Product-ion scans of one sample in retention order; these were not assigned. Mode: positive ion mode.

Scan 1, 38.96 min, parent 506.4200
155.138|20 425.256|8 443.376|15 447.388|8 448.404|7 460.327|6 461.361|100 488.403|39 489.473|14 490.251|9

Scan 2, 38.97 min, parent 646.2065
357.030|14 358.046|8 359.097|13 373.072|22 374.078|11 375.074|14 447.107|8 449.084|15 597.060|100 611.085|15

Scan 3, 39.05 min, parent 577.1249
221.066|83 265.168|36 355.073|69 415.071|62 503.339|26 519.364|23 541.404|23 558.476|51 559.488|100 560.374|22

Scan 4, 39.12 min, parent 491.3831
403.050|8 435.232|4 445.299|14 446.350|100 447.251|5 473.358|20

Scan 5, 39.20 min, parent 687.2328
355.226|13 428.999|19 430.169|68 431.228|75 432.145|100 469.344|13 589.738|48 627.608|25 668.721|30 669.665|32

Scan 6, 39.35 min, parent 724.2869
361.280|35 364.303|100 539.510|39 626.602|32 661.643|54 665.350|38 666.405|24 679.509|25 706.753|57 707.522|39

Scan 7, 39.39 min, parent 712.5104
211.077|31 263.328|33 302.217|32 375.317|56 376.227|33 449.313|37 450.478|35 576.472|100 614.589|36 694.526|61

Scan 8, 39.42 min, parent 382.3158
103.075|100 119.070|5 382.318|12

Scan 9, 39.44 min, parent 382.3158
103.017|100 175.046|44 322.347|4 337.122|26 364.280|20 365.319|5

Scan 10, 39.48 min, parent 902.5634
286.952|100 618.383|13 639.473|21 717.813|29 740.566|12 815.553|96 816.577|30 817.563|83 842.408|13 884.670|36

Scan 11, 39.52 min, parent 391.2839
113.058|35 148.994|100 166.934|22 261.086|21 279.109|97 373.290|6

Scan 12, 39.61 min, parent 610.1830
149.045|16 221.084|29 239.094|13 281.051|16 285.009|31 299.061|19 355.069|100 400.984|13 415.036|10 418.994|7

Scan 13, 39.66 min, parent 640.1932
280.992|100 297.010|98 298.963|35 355.105|34 373.074|12 455.379|13 583.414|14 594.521|18 595.210|68 622.522|16

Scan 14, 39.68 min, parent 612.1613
149.045|36 221.084|44 281.051|20 285.009|41 287.007|31 299.062|20 355.070|81 356.070|46 357.067|100 402.983|30

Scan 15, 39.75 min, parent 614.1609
280.996|9 282.082|6 283.087|17 297.039|13 298.108|8 299.041|17 357.053|18 359.108|6 595.442|8 596.966|100

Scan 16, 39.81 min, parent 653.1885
341.244|25 447.188|59 468.374|55 590.461|29 595.479|40 597.359|27 608.611|30 634.661|38 635.441|100 636.552|51

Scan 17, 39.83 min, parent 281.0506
165.016|9 203.102|5 207.064|8 221.178|43 223.017|14 235.196|8 239.155|7 245.103|29 246.149|5 263.217|100

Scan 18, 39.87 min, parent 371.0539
129.028|12 147.020|8 195.051|22 241.203|11 259.172|34 294.978|10 311.021|8 329.026|99 353.017|25 355.087|100

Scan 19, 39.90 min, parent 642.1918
281.104|45 283.052|48 297.155|45 298.147|28 299.129|42 355.061|37 357.072|23 371.212|38 593.030|70 597.174|100

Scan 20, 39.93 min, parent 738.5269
375.285|51 553.344|25 597.475|100 639.523|17 662.568|18 675.648|25 678.638|18 693.527|45 720.478|48 721.714|22

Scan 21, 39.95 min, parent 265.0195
109.149|5 137.118|4 149.090|9 163.093|8 181.126|5 191.243|5 205.229|11 207.166|10 223.143|11 247.188|100

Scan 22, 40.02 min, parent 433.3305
85.106|24 99.100|12 127.071|41 141.025|54 148.944|17 275.069|100 289.040|96 293.173|13 307.129|15 320.874|5

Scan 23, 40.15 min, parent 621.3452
161.011|3 224.995|11 229.011|7 239.027|11 337.178|11 415.160|68 416.172|4 509.157|4 565.283|24 621.349|100

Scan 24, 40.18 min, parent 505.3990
281.116|24 283.096|36 417.021|27 442.398|36 445.167|23 447.397|19 460.308|80 487.480|100 488.548|45 489.311|44

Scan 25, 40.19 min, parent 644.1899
283.098|50 299.056|91 301.078|54 373.160|36 581.403|58 595.174|100 598.375|36 599.166|95 626.525|82 627.378|36

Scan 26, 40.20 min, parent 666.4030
271.205|7 279.113|10 335.177|9 433.153|6 453.122|9 509.184|44 565.248|13 621.308|100

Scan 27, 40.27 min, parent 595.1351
184.026|34 281.087|10 497.361|10 531.549|18 532.461|10 537.387|21 549.481|37 550.549|47 576.486|100 577.428|96

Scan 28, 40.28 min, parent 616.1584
280.982|6 283.043|8 298.112|7 299.140|18 300.160|9 301.092|8 357.043|10 553.225|6 597.433|9 598.974|100

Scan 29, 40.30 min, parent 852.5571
385.303|25 387.315|24 525.217|27 541.260|38 654.897|25 668.660|85 699.511|25 766.581|62 768.634|26 835.493|100

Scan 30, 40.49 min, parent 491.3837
445.353|11 446.322|100 473.435|18

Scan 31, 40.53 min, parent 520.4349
282.078|8 390.415|12 430.272|14 439.321|13 447.399|13 457.412|12 475.242|100 502.357|47 503.367|72 504.280|31

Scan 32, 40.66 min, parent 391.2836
71.081|12 113.089|30 148.947|100 166.971|20 261.071|20 279.146|83 373.398|7

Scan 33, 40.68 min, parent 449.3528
99.091|22 141.063|65 142.085|47 289.085|23 290.225|54 291.234|37 308.178|74 309.191|100 313.314|30 431.471|31

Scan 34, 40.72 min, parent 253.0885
151.164|9 169.199|9 177.222|9 193.066|19 194.236|8 195.021|60 197.050|14 211.014|92 217.214|25 235.118|100

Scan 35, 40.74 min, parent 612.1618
221.086|5 223.063|46 225.043|16 281.051|74 285.009|13 297.081|12 299.062|85 355.069|100 356.067|6 357.068|13

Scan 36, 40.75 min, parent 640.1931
281.054|94 297.133|86 298.986|40 355.137|49 371.159|12 373.038|21 577.607|7 595.120|100 621.264|5 622.442|16

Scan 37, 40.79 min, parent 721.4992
100.112|14 184.073|100 185.077|15 605.047|5 656.242|4

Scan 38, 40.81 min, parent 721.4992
184.043|59 438.392|25 549.611|28 578.623|55 622.464|30 623.647|35 661.622|42 663.515|30 676.583|41 703.659|100

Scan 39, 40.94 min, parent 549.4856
135.009|6 137.043|4 149.077|4 219.149|10 237.163|35 239.204|24 293.202|6 313.270|7 475.462|4 549.493|100

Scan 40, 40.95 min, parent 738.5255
245.246|35 319.310|44 529.297|35 553.567|64 566.543|38 657.696|61 675.585|42 693.491|100 720.776|71 721.677|62

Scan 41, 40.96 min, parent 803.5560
175.834|5 184.073|100 185.076|15 204.873|4 219.174|68 220.177|51 221.180|10 309.844|5 548.760|4 635.488|5

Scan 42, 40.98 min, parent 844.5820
183.988|7 339.280|9 625.631|4 626.590|9 627.621|10 649.606|63 659.670|100 672.596|11 788.524|15 826.530|17

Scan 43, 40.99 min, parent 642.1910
195.011|100 281.059|32 283.034|27 299.054|31 579.507|44 593.191|52 596.514|34 597.253|59 607.312|26 624.523|69

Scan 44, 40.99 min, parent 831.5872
184.073|15 219.174|100 220.177|82 221.180|15

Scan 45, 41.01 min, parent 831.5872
184.079|6 203.090|9 204.110|5 219.123|100 220.112|74 221.077|17 646.552|16 771.648|6 812.709|5 813.573|13

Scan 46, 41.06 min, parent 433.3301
85.103|23 99.086|13 127.052|39 141.032|47 148.938|45 275.058|100 289.060|94 293.102|15 307.169|20 320.849|15

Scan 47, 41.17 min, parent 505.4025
281.025|41 283.077|42 442.328|18 445.347|23 447.367|20 459.369|16 460.302|88 487.406|100 488.414|25 489.125|23

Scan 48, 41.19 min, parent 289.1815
106.143|29 114.089|10 175.116|14 201.181|13 213.100|17 228.247|16 229.043|21 261.094|11 271.131|100 272.138|12

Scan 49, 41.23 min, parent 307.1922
71.102|11 85.095|22 141.125|32 148.964|100 166.918|52 289.155|30

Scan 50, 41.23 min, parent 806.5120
152.007|10 184.073|4 219.174|8 241.156|8 370.174|34 371.177|2 588.340|22 589.343|3 806.506|100

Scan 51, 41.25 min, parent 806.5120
241.114|7 370.188|52 588.399|100 589.374|11

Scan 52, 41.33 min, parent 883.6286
100.112|14 283.019|100 284.023|8 285.023|5 446.158|4 601.517|13 623.500|8 796.489|7

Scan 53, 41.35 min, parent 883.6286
282.989|56 601.517|22 621.620|16 622.530|12 623.526|100 665.447|16 698.712|10 796.630|17 842.522|17 865.555|14

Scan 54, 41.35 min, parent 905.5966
119.085|8 198.975|21 283.019|65 286.990|100 287.993|9 288.995|6 305.001|7 313.273|12 314.277|7 765.459|10

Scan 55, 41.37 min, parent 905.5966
283.030|7 286.930|9 599.649|26 600.519|100 645.591|25 765.542|8 887.661|4

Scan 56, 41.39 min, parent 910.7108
579.574|16 648.652|17 649.529|38 650.562|100 725.658|31 850.568|25 851.527|18 852.526|14 892.641|49 910.717|34

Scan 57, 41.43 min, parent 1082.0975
573.122|19 601.037|45 997.526|7 1005.616|5 1021.393|4 1024.231|5 1063.695|13 1065.076|100

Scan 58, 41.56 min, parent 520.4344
390.321|17 439.196|16 447.420|15 457.360|21 460.380|14 474.818|13 475.435|100 501.907|13 502.590|76 503.415|70

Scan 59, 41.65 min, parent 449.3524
86.076|20 99.049|23 141.073|100 142.069|78 143.047|16 289.076|40 290.097|94 291.122|99 308.124|55 309.152|60

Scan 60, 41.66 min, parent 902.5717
287.009|100 455.422|40 456.429|69 469.473|44 470.423|86 717.702|46 815.607|68 817.511|69 842.612|55 884.770|51

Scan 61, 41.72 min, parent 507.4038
155.186|12 444.359|7 447.344|16 448.279|30 461.415|22 462.306|93 471.441|9 477.371|11 489.380|100 490.538|32

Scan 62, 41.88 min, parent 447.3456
85.078|22 99.073|19 141.024|80 289.059|100 307.122|46

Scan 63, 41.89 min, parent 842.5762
104.077|5 122.081|7 184.073|100 292.044|5 297.079|6 348.792|5 625.513|18 656.833|5 657.570|25 785.698|6

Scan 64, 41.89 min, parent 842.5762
387.304|7 622.329|10 625.525|59 655.685|8 656.670|13 657.588|100 671.579|6 761.575|8 824.696|19

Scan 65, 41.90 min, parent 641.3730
194.978|100 456.429|6 578.472|7 623.608|14

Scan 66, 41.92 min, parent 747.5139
184.073|100 185.077|13 436.444|4 463.219|9

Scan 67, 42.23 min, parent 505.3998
283.138|21 417.191|29 445.512|19 459.545|32 460.437|100 461.277|24 487.449|71 488.470|19 489.238|18 496.874|22

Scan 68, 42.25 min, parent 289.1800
106.104|34 107.061|20 225.164|7 227.044|10 229.173|13 231.039|7 244.234|7 247.191|6 271.221|100 272.275|24

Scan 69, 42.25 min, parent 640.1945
223.063|32 225.042|5 281.051|39 297.082|21 299.061|48 355.069|100 371.102|7

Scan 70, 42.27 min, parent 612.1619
149.045|55 221.084|50 223.064|41 225.043|45 281.051|77 285.009|98 287.006|61 299.061|100 355.069|84 357.067|68

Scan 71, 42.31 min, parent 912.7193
287.041|25 649.673|46 652.613|65 792.729|100 793.702|43 825.682|26 849.535|39 854.727|30 894.725|61 895.531|44

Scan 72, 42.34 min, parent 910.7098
575.456|44 608.679|47 652.022|46 725.748|61 791.463|92 792.563|56 826.548|70 848.302|67 852.516|48 892.441|100

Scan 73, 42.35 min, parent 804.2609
184.073|100 284.967|6 299.061|8 341.019|6 355.069|18 359.027|11

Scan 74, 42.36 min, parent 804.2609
281.026|49 341.048|16 355.058|39 371.126|56 429.128|65 445.149|43 503.103|100 519.148|22 619.584|16 741.156|73

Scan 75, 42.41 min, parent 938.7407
618.553|23 776.780|23 792.045|35 852.646|36 864.430|27 878.505|58 902.680|34 903.552|22 920.638|100 921.687|29

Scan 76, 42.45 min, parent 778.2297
371.115|11 373.130|15 429.098|12 431.074|15 447.148|18 503.111|14 504.203|17 505.153|37 742.370|21 743.173|100

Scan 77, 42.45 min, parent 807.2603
282.081|29 283.057|31 372.079|34 373.081|43 432.204|32 446.098|30 504.201|34 505.182|47 506.166|71 744.301|100

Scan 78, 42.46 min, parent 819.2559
194.831|8 599.718|5 600.589|15 601.547|25 602.606|19 625.497|14 634.595|13 647.534|100 665.636|4 801.688|6

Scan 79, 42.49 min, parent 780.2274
281.148|10 357.130|11 373.166|12 447.214|12 449.116|10 505.222|22 506.274|17 507.145|21 744.690|29 745.354|100

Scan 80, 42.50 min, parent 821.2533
184.043|25 194.958|17 483.279|8 625.616|14 626.771|33 647.856|20 648.544|100 649.569|32 802.505|14 803.554|15

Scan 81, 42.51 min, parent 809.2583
183.987|15 283.075|15 357.063|15 432.145|21 506.143|29 508.204|24 623.570|31 624.646|100 637.456|22 746.262|46

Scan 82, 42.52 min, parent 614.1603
281.020|9 283.128|7 297.081|10 298.045|5 298.998|17 301.100|5 357.033|10 371.103|4 373.044|8 597.035|100

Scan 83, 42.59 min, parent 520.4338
281.154|10 282.116|15 430.302|9 439.260|9 447.428|18 457.423|11 475.346|100 502.515|53 503.364|57 504.259|40

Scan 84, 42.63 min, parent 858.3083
207.960|6 282.890|10 651.528|8 672.619|5 673.525|100 674.419|4 760.587|7 770.571|13 771.536|35 840.664|6

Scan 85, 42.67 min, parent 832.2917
149.044|10 184.073|100 207.997|9 221.084|16 281.051|16 299.062|15 355.070|39 359.028|10 647.496|12 745.470|16

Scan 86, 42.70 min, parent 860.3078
208.010|10 653.766|6 674.748|13 675.618|100 762.618|10 772.582|12 773.694|13 802.734|15 824.661|11 842.340|23

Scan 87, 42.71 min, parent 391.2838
113.056|36 149.000|100 166.975|17 261.114|19 279.124|95 373.365|6

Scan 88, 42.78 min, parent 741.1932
184.066|61 459.408|39 600.680|61 643.710|72 681.596|100 682.707|74 683.635|48 696.661|61 722.742|59 723.607|73

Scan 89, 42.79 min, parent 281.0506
265.020|13 266.999|3 281.051|100

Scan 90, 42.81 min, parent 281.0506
111.046|5 165.148|5 169.141|5 207.063|5 221.115|7 235.174|17 239.211|11 245.227|19 262.185|6 263.215|100

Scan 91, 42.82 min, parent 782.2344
184.058|50 283.067|10 433.198|10 507.120|27 508.275|9 509.188|10 641.751|13 723.621|15 747.079|100 764.581|16

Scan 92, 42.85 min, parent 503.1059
149.045|100 167.055|20 221.084|23 281.051|64 299.062|73 326.966|12 341.017|12 344.976|45 359.028|16 415.036|31

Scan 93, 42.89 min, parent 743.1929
183.983|35 194.994|40 382.252|100 383.196|85 571.529|28 601.522|40 602.582|71 645.640|36 698.462|41 725.532|79

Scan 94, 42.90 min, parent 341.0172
324.987|89 341.018|100

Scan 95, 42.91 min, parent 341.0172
267.221|7 281.224|15 295.240|5 296.285|8 299.243|8 305.201|7 322.267|13 323.291|22 324.987|100 326.028|30

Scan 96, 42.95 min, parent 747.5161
184.073|100 185.076|14 258.843|5 445.351|5 447.340|9 463.221|8 465.242|6 587.237|5 598.182|5 697.444|6

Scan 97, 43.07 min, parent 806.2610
283.147|35 371.100|34 372.128|26 373.189|38 430.187|32 431.091|54 447.134|31 504.149|37 505.142|89 742.990|100

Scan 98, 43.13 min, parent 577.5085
240.236|6 263.266|9 264.306|9 265.173|8 319.264|6 320.294|16 321.222|8 503.469|8 559.377|10 577.508|100

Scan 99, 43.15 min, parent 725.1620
483.415|18 541.434|31 626.697|19 627.591|76 665.509|51 666.590|100 679.595|23 680.586|28 706.648|39 707.562|52

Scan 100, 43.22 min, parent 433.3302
85.117|24 127.052|52 141.065|60 148.945|25 275.101|89 289.069|100 293.166|27 307.131|18 320.878|46 322.972|36

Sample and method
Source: Mus musculus
MS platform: LTQ Orbitrap Velos Pro
Study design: Lipidomics of mouse lung after infection with wild-type or mutant H7N9 influenza virus, compared with mock inoculation. Lungs were collected at 1, 2, 4 and 7 days after infection with about 5 biological replicates per group.
Material: lung
Method: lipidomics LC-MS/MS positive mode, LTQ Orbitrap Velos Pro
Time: 2 days
Title: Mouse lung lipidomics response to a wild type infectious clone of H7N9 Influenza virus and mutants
